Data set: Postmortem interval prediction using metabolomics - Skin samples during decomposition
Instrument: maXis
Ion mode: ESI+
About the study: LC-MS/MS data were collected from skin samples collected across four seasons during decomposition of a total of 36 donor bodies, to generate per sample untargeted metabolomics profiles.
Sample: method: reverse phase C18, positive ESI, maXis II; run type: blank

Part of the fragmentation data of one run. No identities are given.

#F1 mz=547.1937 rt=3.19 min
strong (>30%): 337.104
medium (5-30%): 233.078 338.102
weak (<5%): 181.033 233.015 234.081 238.998 261.103 325.145 339.115 355.104 365.076

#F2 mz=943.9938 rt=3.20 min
strong (>30%): 943.989
medium (5-30%): 337.126 388.777 451.981 470.979 480.458 565.984 589.217 602.253 685.458 742.096 790.020 916.157 926.320

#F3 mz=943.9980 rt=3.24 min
strong (>30%): 943.992
medium (5-30%): 175.035 243.040 257.034 279.125 328.920 337.119 365.127 439.090 545.905 578.217 637.288 663.346 902.017

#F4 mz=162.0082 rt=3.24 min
strong (>30%): 105.034 107.071 111.537
medium (5-30%): 94.192

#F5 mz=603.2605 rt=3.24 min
strong (>30%): 365.136
medium (5-30%): 197.011 233.078 248.912 261.087 268.038 271.140 337.042 337.104 366.138 391.043 409.029 413.054 467.161

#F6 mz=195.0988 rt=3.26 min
strong (>30%): 195.099
medium (5-30%): 85.023 170.966 177.117 183.019 191.995

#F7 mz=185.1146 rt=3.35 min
strong (>30%): 185.113
medium (5-30%): 113.017 130.962 145.101 149.068 163.101 163.118 169.998 170.051 181.126
weak (<5%): 179.107 181.180

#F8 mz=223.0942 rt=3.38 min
strong (>30%): 223.093
medium (5-30%): 99.044 190.101 198.959 199.066 203.065 207.162 217.069

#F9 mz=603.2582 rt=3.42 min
strong (>30%): 337.105 365.138
medium (5-30%): 160.999 179.003 261.067 261.111 325.070 338.110 339.218 365.061 366.126 367.140 375.232 435.069

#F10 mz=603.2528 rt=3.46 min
strong (>30%): 261.106 337.108 365.136 366.130
medium (5-30%): 176.899 215.025 243.097 275.167 286.167 319.048 337.086 339.226 357.212 560.109

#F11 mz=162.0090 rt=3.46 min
strong (>30%): 105.035
medium (5-30%): 89.054

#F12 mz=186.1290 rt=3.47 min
strong (>30%): 163.110 186.132
medium (5-30%): 95.053 144.137 145.014 157.976 163.059 163.082 164.112 167.047 169.117 170.022 181.124 181.901
